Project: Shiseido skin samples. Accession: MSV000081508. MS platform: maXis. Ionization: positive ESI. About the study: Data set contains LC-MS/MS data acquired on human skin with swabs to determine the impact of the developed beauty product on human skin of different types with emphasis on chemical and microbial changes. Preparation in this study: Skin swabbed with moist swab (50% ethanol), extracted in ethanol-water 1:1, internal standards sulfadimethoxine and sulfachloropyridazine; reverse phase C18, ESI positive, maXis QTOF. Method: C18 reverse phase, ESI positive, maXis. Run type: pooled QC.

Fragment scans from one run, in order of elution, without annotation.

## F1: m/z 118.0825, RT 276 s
{115.506, 246}
{118.085, 999}

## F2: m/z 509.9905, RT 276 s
{150.968, 377}
{247.935, 436}
{308.906, 365}
{321.894, 297}
{329.872, 333}
{342.882, 274}
{352.851, 285}
{372.863, 404}
{391.794, 325}
{414.844, 476}
{419.967, 285}
{431.005, 357}
{443.902, 575}
{451.501, 270}
{454.927, 357}
{461.471, 337}
{464.842, 460}
{480.980, 361}
{498.495, 999}
{499.010, 349}
{502.005, 468}
{507.496, 721}

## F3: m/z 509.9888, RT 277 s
{306.875, 142}
{320.146, 188}
{320.913, 205}
{339.949, 161}
{354.898, 136}
{362.948, 186}
{399.360, 144}
{407.822, 184}
{412.484, 144}
{428.949, 144}
{436.892, 132}
{446.975, 159}
{452.316, 155}
{459.437, 173}
{461.355, 125}
{463.816, 128}
{463.952, 196}
{480.484, 332}
{483.802, 182}
{498.489, 999}
{499.672, 190}
{507.498, 838}

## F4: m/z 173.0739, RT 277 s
{131.927, 540}
{133.929, 999}

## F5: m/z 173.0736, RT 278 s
{106.962, 36}
{124.975, 75}
{130.121, 110}
{133.979, 157}
{147.177, 22}
{153.967, 99}
{156.984, 51}
{173.076, 999}

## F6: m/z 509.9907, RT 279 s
{168.978, 202}
{234.959, 149}
{290.904, 179}
{316.850, 165}
{320.915, 172}
{321.927, 175}
{378.279, 193}
{390.187, 234}
{433.936, 218}
{451.490, 436}
{472.784, 202}
{480.466, 163}
{480.982, 234}
{490.803, 188}
{498.496, 349}
{498.829, 186}
{499.509, 184}
{499.811, 152}
{500.979, 198}
{505.857, 184}
{507.503, 999}
{508.002, 198}

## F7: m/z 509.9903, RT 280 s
{222.941, 164}
{248.919, 309}
{294.325, 166}
{301.103, 184}
{306.893, 315}
{320.870, 217}
{322.876, 306}
{332.321, 244}
{335.394, 232}
{337.947, 190}
{377.467, 202}
{396.878, 324}
{433.947, 172}
{435.844, 226}
{451.991, 220}
{464.838, 226}
{490.838, 190}
{490.963, 208}
{498.489, 164}
{498.990, 259}
{507.496, 999}
{507.990, 217}

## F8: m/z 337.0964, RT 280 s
{256.907, 209}
{259.086, 270}
{284.029, 274}
{292.194, 225}
{295.129, 287}
{318.923, 274}
{329.192, 291}
{329.400, 315}
{335.218, 340}
{335.276, 237}
{337.100, 999}

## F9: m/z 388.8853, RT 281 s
{175.931, 317}
{233.062, 304}
{237.868, 258}
{238.874, 341}
{239.931, 286}
{266.855, 369}
{267.092, 249}
{293.042, 270}
{308.861, 270}
{310.914, 375}
{315.827, 363}
{316.853, 344}
{330.385, 304}
{332.870, 277}
{350.867, 409}
{351.141, 261}
{356.317, 372}
{359.238, 307}
{369.251, 252}
{369.881, 320}
{370.878, 999}
{387.237, 270}

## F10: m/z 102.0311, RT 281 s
{79.047, 243}
{84.958, 999}
{97.030, 538}

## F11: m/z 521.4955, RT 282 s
{253.070, 173}
{293.862, 242}
{322.888, 159}
{395.992, 141}
{404.965, 148}
{430.767, 132}
{436.006, 132}
{442.476, 137}
{447.812, 177}
{457.817, 148}
{462.159, 213}
{476.796, 198}
{493.774, 144}
{498.486, 680}
{500.324, 157}
{500.878, 139}
{505.853, 171}
{507.500, 999}
{507.991, 242}
{512.049, 166}
{516.493, 263}
{518.999, 272}

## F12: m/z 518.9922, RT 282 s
{165.114, 171}
{172.972, 171}
{212.911, 169}
{246.915, 155}
{246.959, 155}
{330.963, 192}
{367.981, 162}
{371.375, 188}
{389.919, 167}
{402.838, 179}
{412.758, 181}
{422.934, 141}
{458.841, 216}
{480.808, 132}
{494.757, 137}
{498.485, 376}
{498.662, 218}
{499.003, 158}
{507.497, 999}
{509.855, 174}
{509.997, 211}
{517.018, 151}

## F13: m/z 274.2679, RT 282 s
{85.102, 110}
{197.907, 38}
{234.930, 126}
{239.244, 169}
{239.966, 84}
{245.096, 93}
{245.956, 104}
{248.938, 74}
{250.935, 201}
{254.960, 133}
{256.267, 75}
{257.962, 86}
{258.271, 51}
{274.271, 999}

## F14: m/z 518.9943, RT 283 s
{251.074, 139}
{271.987, 134}
{299.088, 136}
{334.335, 207}
{345.234, 210}
{353.870, 252}
{392.830, 194}
{404.481, 236}
{427.908, 338}
{439.065, 150}
{453.956, 144}
{462.920, 231}
{466.989, 160}
{469.940, 168}
{474.810, 241}
{498.505, 422}
{501.015, 170}
{507.491, 999}
{507.996, 239}
{509.497, 228}
{516.498, 194}
{517.323, 147}

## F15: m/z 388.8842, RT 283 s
{202.104, 345}
{256.876, 305}
{296.845, 393}
{310.919, 576}
{313.214, 336}
{314.840, 502}
{316.860, 559}
{332.865, 379}
{334.854, 340}
{346.944, 493}
{350.875, 763}
{352.870, 563}
{364.871, 645}
{367.906, 393}
{368.865, 742}
{369.370, 305}
{370.885, 999}
{371.873, 545}
{376.865, 419}
{386.887, 471}
{387.243, 371}
{387.277, 524}

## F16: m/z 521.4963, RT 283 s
{229.929, 168}
{265.962, 160}
{312.834, 141}
{321.919, 130}
{348.980, 193}
{364.798, 114}
{393.898, 184}
{411.024, 114}
{427.336, 166}
{431.949, 149}
{437.198, 166}
{454.160, 160}
{463.159, 220}
{467.284, 130}
{477.818, 141}
{490.281, 185}
{498.483, 185}
{499.498, 149}
{507.500, 999}
{507.992, 174}
{512.368, 114}
{518.994, 133}

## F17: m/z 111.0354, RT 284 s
{88.020, 157}
{97.032, 999}
{98.865, 244}
{99.021, 771}

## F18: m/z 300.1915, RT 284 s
{133.084, 999}
{194.904, 442}
{201.098, 263}
{220.883, 45}
{225.065, 273}
{233.039, 62}
{239.248, 277}
{243.899, 353}
{263.906, 280}
{277.894, 235}
{283.184, 726}
{284.170, 297}
{287.937, 266}
{288.888, 242}
{290.906, 62}

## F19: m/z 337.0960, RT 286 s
{220.102, 575}
{250.118, 470}
{270.905, 432}
{271.150, 250}
{302.352, 401}
{308.902, 613}
{309.904, 999}
{331.211, 416}
{334.896, 598}

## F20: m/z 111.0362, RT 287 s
{77.997, 78}
{79.018, 706}
{87.005, 999}
{88.022, 497}
{90.009, 356}
{91.027, 215}
{92.943, 320}
{97.011, 386}
{97.027, 544}
{99.015, 425}

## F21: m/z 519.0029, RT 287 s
{150.968, 244}
{185.952, 260}
{256.988, 157}
{265.874, 238}
{340.915, 176}
{352.865, 244}
{392.895, 211}
{403.279, 187}
{446.913, 208}
{451.488, 230}
{465.832, 192}
{468.929, 168}
{498.493, 279}
{498.540, 219}
{498.990, 160}
{507.494, 999}
{507.998, 225}
{508.507, 393}
{510.494, 217}
{516.510, 428}
{517.312, 171}
{518.997, 154}

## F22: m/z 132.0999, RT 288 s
{86.095, 835}
{97.994, 426}
{113.963, 720}
{132.099, 999}

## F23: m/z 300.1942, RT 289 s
{91.077, 398}
{133.083, 237}
{215.081, 61}
{239.147, 360}
{242.238, 295}
{248.941, 390}
{263.161, 268}
{272.917, 145}
{283.127, 253}
{283.172, 999}
{288.949, 371}
{292.029, 333}

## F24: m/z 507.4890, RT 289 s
{225.900, 235}
{233.894, 189}
{323.392, 195}
{324.825, 49}
{326.227, 51}
{366.860, 133}
{370.357, 235}
{380.016, 138}
{392.894, 135}
{420.233, 82}
{424.823, 78}
{425.971, 55}
{430.836, 111}
{441.816, 51}
{447.126, 144}
{452.793, 115}
{454.825, 144}
{470.293, 131}
{492.927, 135}
{498.477, 222}
{498.981, 200}
{507.491, 999}

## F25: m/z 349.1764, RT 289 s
{208.116, 999}
{233.062, 781}
{274.003, 437}
{295.165, 793}
{301.966, 781}
{320.893, 769}
{327.879, 884}
{329.857, 930}
{330.919, 666}
{331.249, 701}
{331.386, 149}
{339.387, 678}

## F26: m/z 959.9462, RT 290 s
{259.138, 545}
{330.834, 868}
{436.963, 622}
{442.490, 576}
{565.219, 553}
{599.176, 430}
{647.662, 515}
{703.411, 684}
{720.033, 538}
{736.015, 737}
{755.261, 430}
{762.654, 492}
{774.665, 323}
{799.284, 876}
{800.603, 561}
{806.640, 223}
{811.333, 999}
{828.716, 446}
{858.304, 761}
{858.653, 215}
{867.121, 592}
{939.053, 261}

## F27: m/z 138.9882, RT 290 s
{84.963, 858}
{102.973, 373}
{120.982, 999}
{127.032, 277}
{138.990, 497}

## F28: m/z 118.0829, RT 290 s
{99.002, 681}
{100.999, 999}

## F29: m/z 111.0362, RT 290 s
{88.022, 200}
{88.525, 198}
{90.525, 523}
{98.504, 162}
{99.530, 999}
{100.033, 188}
{100.118, 55}
{100.579, 78}
{101.276, 101}
{104.445, 38}
{108.538, 299}

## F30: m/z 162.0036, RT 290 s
{84.958, 189}
{84.984, 252}
{125.984, 154}
{128.068, 151}
{143.994, 317}
{144.021, 237}
{162.004, 999}

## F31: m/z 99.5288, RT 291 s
{79.065, 71}
{88.024, 999}
{90.006, 101}
{91.089, 73}
{96.008, 191}

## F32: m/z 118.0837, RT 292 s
{80.992, 306}
{99.946, 273}
{115.501, 124}
{118.085, 999}

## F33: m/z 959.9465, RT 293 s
{283.040, 586}
{321.117, 548}
{410.307, 999}
{455.781, 361}
{469.346, 728}
{519.766, 173}
{526.706, 458}
{642.993, 240}
{711.960, 511}
{744.710, 428}
{777.755, 398}
{792.244, 668}
{802.441, 233}
{802.632, 781}
{815.609, 676}
{845.925, 518}
{866.692, 338}
{934.548, 796}
{938.418, 180}
{950.625, 285}
{957.989, 345}
{958.040, 173}

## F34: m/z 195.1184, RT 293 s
{89.058, 232}
{133.083, 739}
{135.015, 116}
{176.931, 465}
{176.976, 999}
{179.113, 265}
{189.067, 446}

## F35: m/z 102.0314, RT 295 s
{81.520, 222}
{85.077, 125}
{97.029, 999}
{99.527, 280}

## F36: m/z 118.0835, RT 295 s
{100.025, 213}
{118.087, 999}

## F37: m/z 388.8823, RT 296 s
{177.010, 417}
{249.110, 423}
{255.053, 398}
{255.885, 619}
{256.882, 343}
{263.028, 343}
{273.887, 319}
{282.905, 631}
{292.904, 343}
{308.903, 398}
{315.866, 454}
{316.843, 306}
{316.928, 601}
{317.848, 497}
{331.385, 754}
{332.869, 325}
{334.857, 999}
{351.870, 546}
{368.871, 294}
{370.870, 429}
{385.997, 539}
{387.240, 834}

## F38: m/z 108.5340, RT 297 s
{79.021, 245}
{81.519, 41}
{87.002, 148}
{96.442, 39}
{98.473, 191}
{98.511, 999}
{98.771, 90}
{99.438, 75}
{100.178, 131}

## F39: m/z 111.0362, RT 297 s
{79.018, 860}
{87.006, 721}
{97.031, 999}
{100.030, 624}

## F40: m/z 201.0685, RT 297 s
{200.001, 143}
{200.235, 290}
{201.074, 999}
{201.104, 122}
{201.125, 161}
{201.180, 94}
{201.208, 45}

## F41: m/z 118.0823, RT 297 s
{100.022, 420}
{115.499, 257}
{118.085, 999}

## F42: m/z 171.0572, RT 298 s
{144.975, 234}
{171.061, 999}

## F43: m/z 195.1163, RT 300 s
{89.060, 280}
{133.105, 233}
{135.040, 486}
{158.969, 371}
{170.970, 391}
{174.980, 253}
{176.981, 999}
{177.105, 79}
{178.973, 229}
{179.097, 355}
{195.119, 947}

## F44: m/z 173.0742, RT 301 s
{97.958, 152}
{114.086, 144}
{115.966, 109}
{134.978, 131}
{138.973, 114}
{153.975, 114}
{154.957, 85}
{154.992, 106}
{173.077, 999}

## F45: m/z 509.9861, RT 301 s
{229.924, 213}
{303.827, 256}
{316.180, 234}
{372.294, 358}
{389.820, 262}
{408.824, 237}
{411.351, 256}
{413.991, 351}
{417.805, 207}
{431.888, 389}
{434.326, 268}
{435.018, 268}
{436.777, 259}
{442.965, 231}
{456.260, 256}
{479.913, 259}
{494.829, 213}
{496.352, 293}
{498.490, 426}
{507.457, 216}
{507.501, 999}
{508.356, 244}

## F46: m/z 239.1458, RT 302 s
{87.042, 193}
{133.083, 286}
{151.096, 330}
{177.108, 302}
{194.907, 399}
{205.185, 536}
{222.906, 326}
{223.121, 258}
{239.145, 999}

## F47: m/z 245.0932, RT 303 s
{124.087, 103}
{189.774, 31}
{198.953, 60}
{218.017, 128}
{239.112, 113}
{241.092, 22}
{245.097, 999}

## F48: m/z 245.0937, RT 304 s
{90.947, 677}
{124.086, 999}
{167.023, 545}
{185.132, 495}
{188.967, 611}
{194.908, 842}
{226.162, 396}

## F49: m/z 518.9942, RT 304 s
{206.997, 180}
{216.121, 239}
{237.985, 168}
{250.943, 150}
{321.930, 173}
{361.772, 173}
{395.479, 223}
{412.110, 298}
{433.940, 207}
{446.483, 325}
{451.488, 173}
{464.149, 237}
{480.478, 271}
{480.812, 143}
{482.761, 209}
{498.486, 330}
{498.994, 148}
{503.305, 196}
{506.940, 187}
{507.372, 168}
{507.496, 999}
{508.004, 196}

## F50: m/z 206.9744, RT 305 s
{105.042, 548}
{152.945, 121}
{188.018, 257}
{188.958, 354}
{191.197, 451}
{206.978, 999}

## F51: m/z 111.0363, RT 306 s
{74.972, 70}
{75.008, 540}
{88.022, 627}
{100.035, 999}
{102.033, 500}

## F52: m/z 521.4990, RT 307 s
{175.982, 379}
{289.920, 245}
{320.372, 323}
{320.927, 447}
{322.880, 267}
{324.905, 273}
{331.956, 226}
{416.858, 202}
{440.830, 192}
{442.479, 223}
{453.945, 273}
{455.811, 304}
{480.475, 310}
{483.811, 298}
{498.471, 323}
{498.982, 999}
{500.807, 236}
{506.808, 316}
{507.499, 639}
{507.996, 453}
{508.169, 236}
{510.812, 447}

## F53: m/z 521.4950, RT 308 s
{228.910, 300}
{245.938, 280}
{248.915, 160}
{248.995, 165}
{288.883, 274}
{295.181, 187}
{296.327, 277}
{320.905, 171}
{322.832, 224}
{387.897, 187}
{392.820, 176}
{395.485, 199}
{396.848, 215}
{446.856, 168}
{460.919, 232}
{472.777, 210}
{476.804, 319}
{486.961, 174}
{493.368, 182}
{498.491, 837}
{506.824, 157}
{507.495, 999}

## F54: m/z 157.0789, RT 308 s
{95.123, 32}
{102.968, 161}
{106.959, 190}
{120.980, 210}
{124.942, 115}
{124.970, 158}
{138.992, 108}
{157.081, 999}

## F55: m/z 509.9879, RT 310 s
{95.017, 224}
{213.913, 212}
{256.956, 212}
{318.912, 215}
{330.017, 243}
{342.918, 274}
{358.304, 286}
{381.853, 350}
{395.896, 191}
{403.952, 206}
{430.217, 289}
{433.942, 264}
{453.934, 197}
{460.791, 215}
{480.976, 280}
{488.174, 363}
{488.977, 277}
{493.824, 267}
{498.491, 704}
{498.992, 461}
{507.496, 999}
{507.838, 252}

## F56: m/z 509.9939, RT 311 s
{95.012, 249}
{109.104, 189}
{229.930, 262}
{248.089, 197}
{321.928, 251}
{323.303, 193}
{340.886, 327}
{393.964, 184}
{430.952, 210}
{434.326, 171}
{438.119, 225}
{447.858, 197}
{451.486, 171}
{457.856, 210}
{462.987, 191}
{472.137, 243}
{489.478, 175}
{491.283, 210}
{498.493, 381}
{499.027, 312}
{501.418, 197}
{507.498, 999}

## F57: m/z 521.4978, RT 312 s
{147.099, 148}
{225.032, 185}
{310.832, 130}
{320.154, 166}
{350.896, 237}
{397.349, 141}
{404.475, 137}
{422.153, 170}
{445.156, 142}
{452.790, 154}
{468.320, 154}
{487.141, 194}
{498.501, 200}
{498.993, 311}
{501.853, 139}
{504.812, 224}
{507.504, 999}
{508.005, 218}
{508.148, 130}
{508.487, 141}
{516.491, 209}
{517.008, 172}

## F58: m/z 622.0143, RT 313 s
{245.933, 245}
{306.893, 212}
{336.013, 199}
{421.909, 287}
{428.853, 428}
{450.873, 180}
{472.370, 281}
{475.835, 255}
{481.301, 323}
{489.797, 258}
{505.898, 372}
{512.740, 235}
{515.184, 320}
{520.987, 232}
{539.995, 434}
{541.012, 183}
{563.508, 189}
{593.309, 375}
{595.779, 248}
{603.854, 327}
{604.901, 238}
{622.023, 999}

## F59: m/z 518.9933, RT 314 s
{236.967, 206}
{288.884, 167}
{313.310, 343}
{318.921, 188}
{340.883, 199}
{342.254, 167}
{379.837, 209}
{384.842, 185}
{390.397, 169}
{395.476, 190}
{413.247, 232}
{432.488, 269}
{440.724, 283}
{450.830, 280}
{464.300, 188}
{484.857, 227}
{488.810, 165}
{498.503, 315}
{507.493, 999}
{510.039, 236}
{516.317, 246}
{516.504, 216}

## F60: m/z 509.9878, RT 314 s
{223.891, 244}
{236.957, 238}
{302.869, 215}
{305.835, 215}
{352.865, 264}
{353.777, 232}
{369.877, 250}
{421.777, 177}
{434.905, 177}
{454.911, 229}
{471.834, 235}
{487.501, 142}
{498.489, 720}
{498.604, 200}
{499.267, 328}
{499.971, 250}
{500.488, 163}
{505.532, 340}
{507.491, 999}
{507.532, 308}
{507.970, 174}
{508.004, 386}

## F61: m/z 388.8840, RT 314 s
{149.031, 692}
{254.873, 444}
{280.179, 934}
{291.864, 869}
{292.902, 542}
{313.201, 392}
{314.847, 418}
{316.849, 372}
{318.880, 627}
{330.880, 588}
{335.382, 568}
{350.872, 999}
{359.870, 398}
{360.045, 490}
{366.833, 810}
{368.872, 438}
{369.155, 594}
{369.883, 490}
{370.878, 536}
{371.212, 607}
{371.400, 692}
{387.231, 529}

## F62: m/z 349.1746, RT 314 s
{151.083, 803}
{206.877, 896}
{298.930, 618}
{316.902, 422}
{321.074, 144}
{321.377, 906}
{321.888, 999}
{330.903, 649}
{332.225, 278}
{337.012, 958}
{338.983, 659}
{347.177, 504}

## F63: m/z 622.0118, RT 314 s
{137.019, 334}
{247.931, 367}
{282.883, 400}
{313.828, 380}
{331.952, 301}
{344.821, 326}
{349.970, 405}
{364.294, 314}
{374.986, 223}
{394.956, 339}
{405.343, 231}
{406.817, 231}
{408.813, 219}
{428.833, 648}
{448.861, 371}
{529.449, 231}
{534.802, 297}
{540.029, 363}
{543.215, 285}
{566.941, 244}
{619.442, 182}
{622.021, 999}
